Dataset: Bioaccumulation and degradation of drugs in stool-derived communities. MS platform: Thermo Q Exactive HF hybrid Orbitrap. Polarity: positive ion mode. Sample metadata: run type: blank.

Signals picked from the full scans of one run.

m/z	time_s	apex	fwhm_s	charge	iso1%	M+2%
184.0721	164	6.5e4	3	-	-	-
139.9633	164	5.8e4	13	-	-	-
197.1673	164	4.8e4	2	-	-	-
183.1016	164	4.0e4	4	-	-	-
330.1702	164	3.9e4	3	-	-	-
131.0817	164	2.7e4	3	-	-	-
172.9564	164	1.6e5	11	-	-	-
196.1801	164	1.3e5	16	-	-	-
236.9070	164	9.6e4	5	-	-	-
366.2137	164	6.3e4	4	-	-	-
170.0273	164	4.1e4	15	-	-	-
214.1010	164	2.0e5	6	-	-	-
233.2293	164	1.3e5	2	-	-	-
226.9516	164	1.1e5	6	-	-	-
194.0813	164	5.8e4	22	-	-	-
188.1282	164	5.8e4	34	-	-	-
372.8817	164	5.7e4	5	-	-	-
166.0906	164	4.0e4	3	-	-	-
305.8580	164	4.0e4	2	-	-	-
216.9228	164	3.6e4	3	-	-	-
610.1843	164	3.4e4	2	-	-	-
395.8459	164	3.1e4	4	-	-	-
181.0973	164	3.0e4	3	-	-	-
209.9461	165	2.5e5	7	-	-	-
223.9884	165	1.9e5	17	-	-	-
207.1241	165	1.7e5	22	-	-	-
199.9754	165	8.9e4	11	-	-	-
193.9303	165	7.1e4	6	-	-	-
142.0041	165	6.7e4	7	-	-	-
200.9958	165	5.2e4	13	-	-	-
163.0969	165	4.8e4	6	-	-	-
253.1801	165	4.8e4	3	-	-	-
294.9391	165	4.6e4	3	-	-	-
301.1411	165	4.2e4	7	-	-	-
165.0911	165	3.5e4	2	-	-	-
433.3313	165	3.2e4	11	-	-	-
265.9333	165	2.8e4	2	-	-	-
234.9566	165	2.0e5	7	-	-	-
261.9175	165	1.9e5	6	-	-	-
328.9155	165	1.3e5	6	-	-	-
174.9534	165	6.2e4	10	-	-	-
140.9959	165	6.2e4	14	-	-	-
220.8912	165	5.9e4	5	-	-	-
242.8732	165	5.3e4	5	-	-	-
191.1278	165	5.2e4	11	-	-	-
252.1809	165	4.3e4	5	-	-	-
345.8974	165	4.0e4	4	-	-	-
230.1136	165	3.7e4	3	-	-	-
211.9409	165	3.4e4	5	-	-	-
252.1443	166	8.7e4	3	-	-	-
201.9911	166	6.9e4	11	-	-	-
328.8923	166	6.0e4	9	-	-	-
171.1381	166	5.9e4	21	-	-	-
313.8892	166	5.1e4	5	-	-	-
180.0867	166	4.6e4	6	-	-	-
245.1286	166	4.1e4	12	-	-	-
119.0843	166	3.9e4	10	-	-	-
277.9337	166	3.8e4	5	-	-	-
288.8786	166	3.7e4	5	-	-	-
213.0774	166	3.6e4	2	-	-	-
214.0802	166	2.7e5	11	-	-	-
198.1768	166	1.7e5	3	-	-	-
197.1673	166	5.2e4	2	-	-	-
198.1339	166	3.6e4	10	-	-	-
330.9162	166	3.2e4	3	-	-	-
193.1087	166	2.9e4	2	-	-	-
141.0911	166	2.6e4	3	-	-	-
196.1615	167	1.4e5	2	-	-	-
218.0674	167	9.9e4	2	-	-	-
348.0705	167	9.9e4	5	-	-	-
166.0534	167	7.4e4	5	-	-	-
177.1486	167	4.6e4	14	-	-	-
143.9591	167	4.4e4	5	-	-	-
150.0139	167	4.0e4	2	-	-	-
236.9570	167	3.7e4	5	-	-	-
340.2386	167	3.1e4	4	-	-	-
225.1689	167	1.9e5	3	-	-	-
196.0719	167	1.5e5	2	-	-	-
91.0545	167	1.4e5	3	-	-	-
173.0973	167	1.1e5	2	-	-	-
163.1709	167	4.4e4	11	-	-	-
291.9071	167	4.0e4	5	-	-	-
196.0856	167	3.1e5	3	-	-	-
134.0747	167	2.4e5	2	-	-	-
245.1862	167	4.4e4	10	-	-	-
79.0089	167	3.5e4	10	-	-	-
280.0921	168	4.7e5	2	-	-	-
106.0502	168	4.4e5	5	-	-	-
208.9936	168	4.0e5	2	-	-	-
230.9756	168	3.0e5	3	-	-	-
89.0762	168	2.1e5	2	-	-	-
282.9469	168	1.9e5	2	-	-	-
260.9650	168	1.8e5	2	-	-	-
283.0761	168	1.7e5	2	-	-	-
147.0765	168	1.6e5	2	-	-	-
88.0699	168	1.5e5	2	-	-	-
323.9731	168	1.0e5	2	-	-	-
272.9917	168	7.3e4	2	-	-	-
104.1073	168	6.6e4	6	-	-	-
361.0189	168	6.2e4	2	-	-	-
182.0924	168	6.1e4	3	-	-	-
167.0816	168	5.1e4	8	-	-	-
169.0065	168	4.7e4	2	-	-	-
325.0433	168	3.3e4	2	-	-	-
271.0495	168	7.6e5	2	-	-	-
108.0627	168	5.7e5	2	-	-	-
293.0314	168	5.0e5	2	-	-	-
260.1970	168	4.2e5	2	-	-	-
288.2032	168	2.7e5	3	-	-	-
244.1293	168	2.1e5	2	-	-	-
86.0796	168	1.9e5	2	-	-	-
204.0146	168	1.5e5	2	-	-	-
423.0748	168	1.5e5	2	-	-	-
162.0761	168	1.4e5	5	-	-	-
270.0423	168	1.3e5	2	-	-	-
369.0263	168	1.2e5	2	-	-	-
198.1689	168	1.0e5	2	-	-	-
310.0413	168	1.0e5	2	-	-	-
332.0232	168	9.8e4	2	-	-	-
269.1610	168	9.6e4	3	-	-	-
273.0502	168	8.8e4	2	-	-	-
198.1238	168	8.2e4	2	-	-	-
255.1452	168	7.3e4	2	-	-	-
304.2482	168	5.3e4	15	-	-	-
347.0253	168	4.6e4	2	-	-	-
87.0636	169	8.0e5	1	-	-	-
130.0500	169	5.5e5	4	-	-	-
84.0448	169	3.3e5	2	-	-	-
155.0427	169	3.0e5	2	-	-	-
229.1296	169	1.4e5	3	-	-	-
192.0243	169	1.2e5	4	-	-	-
294.1813	169	1.0e5	2	-	-	-
301.9911	169	8.7e4	2	-	-	-
337.1718	169	5.5e4	2	-	-	-
192.0867	169	5.1e4	9	-	-	-
176.1160	169	4.7e4	2	-	-	-
123.0807	169	4.3e4	15	-	-	-
227.1390	169	4.2e4	9	-	-	-
105.0741	169	7.6e5	2	-	-	-
86.0574	169	6.9e5	2	-	-	-
173.0613	169	6.1e5	2	-	-	-
313.0600	169	4.0e5	2	-	-	-
335.0421	169	3.2e5	2	-	-	-
132.0626	169	1.8e5	2	-	-	-
397.2196	169	1.7e5	3	-	-	-
284.1717	169	1.2e5	2	-	-	-
129.1388	169	7.8e4	7	-	-	-
170.0424	169	6.8e4	2	-	-	-
230.1136	169	6.7e4	3	-	-	-
345.2245	169	6.0e4	2	-	-	-
235.1188	169	5.9e4	20	-	-	-
246.1560	169	5.5e4	3	-	-	-
312.0531	169	5.5e4	2	-	-	-
248.1065	169	4.6e4	3	-	-	-
74.0242	169	4.5e4	5	-	-	-
181.1335	169	4.4e4	11	-	-	-
177.0247	169	4.4e4	3	-	-	-
213.1136	169	3.1e4	8	-	-	-
195.0432	169	7.7e5	3	-	-	-
146.1652	169	7.6e5	9	-	-	-
214.1010	169	3.1e5	6	-	-	-
377.0529	169	3.0e5	2	-	-	-
355.0706	169	2.6e5	2	-	-	-
246.0252	169	2.4e5	2	-	-	-
77.0395	169	2.0e5	5	-	-	-
293.0201	169	1.9e5	3	-	-	-
324.9574	169	1.8e5	3	-	-	-
189.0870	169	1.5e5	2	-	-	-
214.1494	169	1.4e5	5	-	-	-
315.0018	169	1.4e5	3	-	-	-
251.0042	169	1.3e5	2	-	-	-
302.9755	169	1.1e5	3	-	-	-
153.0916	169	1.0e5	2	-	-	-
252.9574	169	9.3e4	3	-	-	-
219.1573	169	6.2e4	10	-	-	-
177.0871	169	5.8e4	3	-	-	-
219.0975	169	5.2e4	3	-	-	-
262.9570	169	5.2e4	2	-	-	-
180.1747	169	5.0e4	40	-	-	-
142.9965	169	4.7e4	8	-	-	-
253.1799	169	3.8e4	7	-	-	-
233.1242	169	3.7e4	3	-	-	-
183.1469	170	2.8e5	2	-	-	-
272.9860	170	2.2e5	2	-	-	-
168.0768	170	1.8e5	3	-	-	-
91.0546	170	1.6e5	5	-	-	-
294.9681	170	1.2e5	2	-	-	-
217.0252	170	7.3e4	2	-	-	-
176.1030	170	7.1e4	2	-	-	-
139.0500	170	5.2e4	4	-	-	-
192.1020	170	4.8e4	18	-	-	-
221.1384	170	4.7e4	11	-	-	-
69.0453	170	4.2e4	6	-	-	-
223.0966	170	4.4e4	8	-	-	-
80.9483	170	4.1e4	4	-	-	-
119.0844	170	3.6e4	5	-	-	-
236.9984	171	1.7e5	15	-	-	-
153.0658	171	4.7e4	7	-	-	-
327.0781	171	3.6e4	7	-	-	-
214.0325	171	1.9e5	11	-	-	-
209.9460	171	1.4e5	5	-	-	-
132.0960	171	1.0e5	3	-	-	-
199.9755	171	7.5e4	4	-	-	-
236.9068	171	6.7e4	3	-	-	-
200.9957	171	5.3e4	2	-	-	-
224.0117	171	4.3e4	4	-	-	-
330.1701	171	4.3e4	8	-	-	-
293.1959	171	4.2e4	5	-	-	-
494.8116	171	4.0e4	3	-	-	-
140.9618	171	3.4e4	3	-	-	-
118.0840	172	1.7e5	7	-	-	-
198.1767	172	1.3e5	7	-	-	-
365.1054	172	1.2e5	6	-	-	-
304.8940	172	1.0e5	4	-	-	-
310.8604	172	7.6e4	4	-	-	-
168.9196	172	6.0e4	4	-	-	-
314.9409	172	4.3e4	3	-	-	-
366.9124	172	4.2e4	4	-	-	-
213.9829	172	3.9e4	3	-	-	-
214.1452	172	1.7e5	9	-	-	-
196.1558	172	5.4e4	5	-	-	-
201.9910	172	4.8e4	4	-	-	-
139.9632	172	4.6e4	3	-	-	-
140.0708	172	4.3e4	18	-	-	-
261.1098	172	4.0e4	3	-	-	-
202.1437	172	3.5e4	2	-	-	-
210.1703	172	3.1e4	4	-	-	-
214.0739	172	1.2e5	17	-	-	-
355.8764	172	6.4e4	5	-	-	-
226.9514	172	6.1e4	5	-	-	-
251.8888	172	5.5e4	5	-	-	-
446.2430	172	5.0e4	2	-	-	-
244.1910	172	4.0e4	4	-	-	-
213.1235	172	3.3e4	2	-	-	-
179.1431	172	3.1e4	2	-	-	-
288.8784	173	7.0e4	4	-	-	-
287.9803	173	6.2e4	5	-	-	-
179.1279	173	5.2e4	17	-	-	-
98.0716	173	4.2e4	5	-	-	-
328.0116	173	4.2e4	8	-	-	-
185.1284	173	3.4e4	2	-	-	-
111.0807	173	3.3e4	6	-	-	-
164.9300	173	2.8e5	5	-	-	-
184.0733	173	2.5e5	4	-	-	-
77.0395	173	1.6e5	5	-	-	-
274.1875	173	1.2e5	3	-	-	-
242.8731	173	8.2e4	5	-	-	-
246.1814	173	7.5e4	5	-	-	-
307.9227	173	6.9e4	2	-	-	-
196.2184	173	6.6e4	6	-	-	-
163.1409	173	5.4e4	3	-	-	-
180.0866	173	4.7e4	3	-	-	-
252.1807	173	3.9e4	5	-	-	-
198.1339	173	3.7e4	5	-	-	-
79.0344	173	3.0e4	5	-	-	-
200.9723	173	2.9e4	3	-	-	-
690.3408	174	8.4e4	2	1	65	-
132.0971	174	7.4e4	3	-	-	-
340.8497	174	7.1e4	4	-	-	-
238.9014	174	5.5e4	5	-	-	-
150.0267	174	4.5e4	12	-	-	-
60.0813	174	4.0e4	4	-	-	-
116.0344	174	3.8e4	4	-	-	-
283.8994	174	3.8e4	3	-	-	-
340.2384	174	3.4e4	4	-	-	-
167.1067	174	2.6e4	4	-	-	-
261.9175	174	2.3e5	6	-	-	-
690.6761	174	2.0e5	2	-	-	-
193.9301	174	1.8e5	7	-	-	-
178.0087	174	1.2e5	3	-	-	-
220.8909	174	1.1e5	7	-	-	-
691.0089	174	8.6e4	2	3	63	-
646.9944	174	8.4e4	3	-	-	-
211.9406	174	7.7e4	6	-	-	-
172.0969	174	6.0e4	5	-	-	-
229.1548	174	5.8e4	17	-	-	-
95.0859	174	5.0e4	7	-	-	-
124.0970	174	4.6e4	6	-	-	-
414.8030	174	4.4e4	2	-	-	-
266.1605	174	3.7e4	3	-	-	-
157.0971	174	3.5e4	4	-	-	-
180.9040	174	3.4e4	4	-	-	-
134.0449	174	7.3e5	3	1	5	-
110.0715	174	4.9e5	4	-	-	-
214.1054	174	1.2e5	15	-	-	-
178.0587	174	9.9e4	4	-	-	-
285.9410	174	5.8e4	4	-	-	-
277.1032	174	5.1e4	2	-	-	-
181.1223	174	5.0e4	5	-	-	-
97.0651	174	4.7e4	4	-	-	-
115.0756	174	4.7e4	7	-	-	-
297.9678	174	4.6e4	2	-	-	-
73.0653	174	4.4e4	14	-	-	-
433.3310	174	4.2e4	3	-	-	-
279.1800	174	3.2e4	4	-	-	-
313.8888	175	2.7e5	4	-	-	-
214.0704	175	1.3e5	5	-	-	-
88.0397	175	1.3e5	4	-	-	-
272.8624	175	8.7e4	4	-	-	-
157.1348	175	8.6e4	3	-	-	-
238.9522	175	8.5e4	3	-	-	-
512.7799	175	8.4e4	2	-	-	-
382.8657	175	8.1e4	4	-	-	-
324.0590	175	5.1e4	2	-	-	-
221.1536	175	4.3e4	3	-	-	-
192.1020	175	4.0e4	2	-	-	-
132.0922	175	3.8e4	5	-	-	-
291.9069	175	6.1e5	3	-	-	-
234.9565	175	5.0e5	6	-	-	-
262.9069	175	3.8e5	4	-	-	-
370.8392	175	3.3e5	2	-	-	-
332.9335	175	3.2e5	3	-	-	-
240.9250	175	2.8e5	3	-	-	-
411.8660	175	2.5e5	2	-	-	-
348.8574	175	2.4e5	2	-	-	-
392.8211	175	1.6e5	3	-	-	-
178.0710	175	1.4e5	2	-	-	-
360.8839	175	1.3e5	2	-	-	-
268.1035	175	1.2e5	4	-	-	-
174.0874	175	1.2e5	4	-	-	-
490.7982	175	1.2e5	2	-	-	-
320.1453	175	8.5e4	2	-	-	-
293.9072	175	7.1e4	2	-	-	-
468.8165	175	5.4e4	2	-	-	-
309.9173	175	5.3e4	2	-	-	-
282.1181	175	5.3e4	3	-	-	-
263.9178	175	3.7e4	4	-	-	-
289.9117	175	3.6e4	2	-	-	-
190.1072	175	3.0e4	3	-	-	-
389.8838	176	1.3e5	3	-	-	-
215.0162	176	1.2e5	5	-	-	-
227.1138	176	9.9e4	6	-	-	-
226.0823	176	8.0e4	3	-	-	-
158.9221	176	7.3e4	4	-	-	-
212.0918	176	5.2e4	6	-	-	-
236.1127	176	5.0e4	5	-	-	-
196.1838	176	5.0e4	11	-	-	-
74.0242	176	4.9e4	5	-	-	-
184.0605	176	4.6e4	4	-	-	-
198.2365	176	3.4e4	5	-	-	-
86.0605	176	5.5e5	160	-	-	-
233.1245	176	1.6e5	2	-	-	-
198.1767	176	1.4e5	2	-	-	-
295.0780	176	1.2e5	2	-	-	-
364.0651	176	1.1e5	2	-	-	-
263.0875	176	6.0e4	2	-	-	-
391.8845	176	3.8e4	2	-	-	-
302.1217	177	5.7e5	2	-	-	-
169.0944	177	2.1e5	3	-	-	-
197.1010	177	1.4e5	3	-	-	-
181.4761	177	1.3e5	2	-	-	-
223.0537	177	7.8e4	21	-	-	-
94.0655	177	6.6e4	24	-	-	-
204.1450	177	8.9e5	2	-	-	-
176.1159	177	2.0e5	3	-	-	-
203.1388	177	2.0e5	2	-	-	-
182.8533	177	1.4e5	2	-	-	-
324.1035	177	9.4e4	2	-	-	-
132.1307	177	7.2e4	2	-	-	-
180.1504	177	8.1e5	2	-	-	-
137.1415	177	3.7e5	2	-	-	-
165.1364	177	3.6e5	2	-	-	-
405.0358	177	1.7e5	2	-	-	-
77.1098	177	1.3e5	2	-	-	-
197.1675	177	8.0e4	15	-	-	-
61.0483	177	6.2e4	21	-	-	-
153.1022	177	5.8e4	14	-	-	-
199.1269	178	3.1e5	2	-	-	-
275.1219	178	1.8e5	2	-	-	-
395.0805	178	1.5e5	2	-	-	-
329.0411	178	1.4e5	2	-	-	-
129.1206	178	9.4e4	4	-	-	-
117.0912	178	7.9e4	6	-	-	-
132.1298	178	7.9e4	17	-	-	-
84.0812	178	7.2e5	3	-	-	-
133.0972	178	7.1e5	2	-	-	-
137.1524	178	6.4e5	2	-	-	-
90.1188	178	6.3e5	2	-	-	-
137.1302	178	4.9e5	2	-	-	-
156.1602	178	4.4e5	2	-	-	-
255.0878	178	3.1e5	2	-	-	-
257.2336	178	2.9e5	3	-	-	-
297.1037	178	2.5e5	2	-	-	-
307.0590	178	2.5e5	2	-	-	-
77.0395	178	1.9e5	3	-	-	-
277.0698	178	1.1e5	2	-	-	-
196.1191	178	9.4e4	9	-	-	-
108.0739	178	6.5e4	30	-	-	-
251.1276	178	5.9e4	14	-	-	-
140.1071	178	5.6e4	10	-	-	-
120.0907	178	5.3e4	28	-	-	-
246.1561	179	5.9e5	2	-	-	-
218.1492	179	3.8e5	2	-	-	-
122.1306	179	2.1e5	2	-	-	-
129.1024	179	1.8e5	8	-	-	-
139.1349	179	1.7e5	2	-	-	-
641.8204	179	1.4e5	2	2	62	-
213.0981	179	1.4e5	3	-	-	-
122.1084	179	1.2e5	3	-	-	-
311.0549	179	1.1e5	3	-	-	-
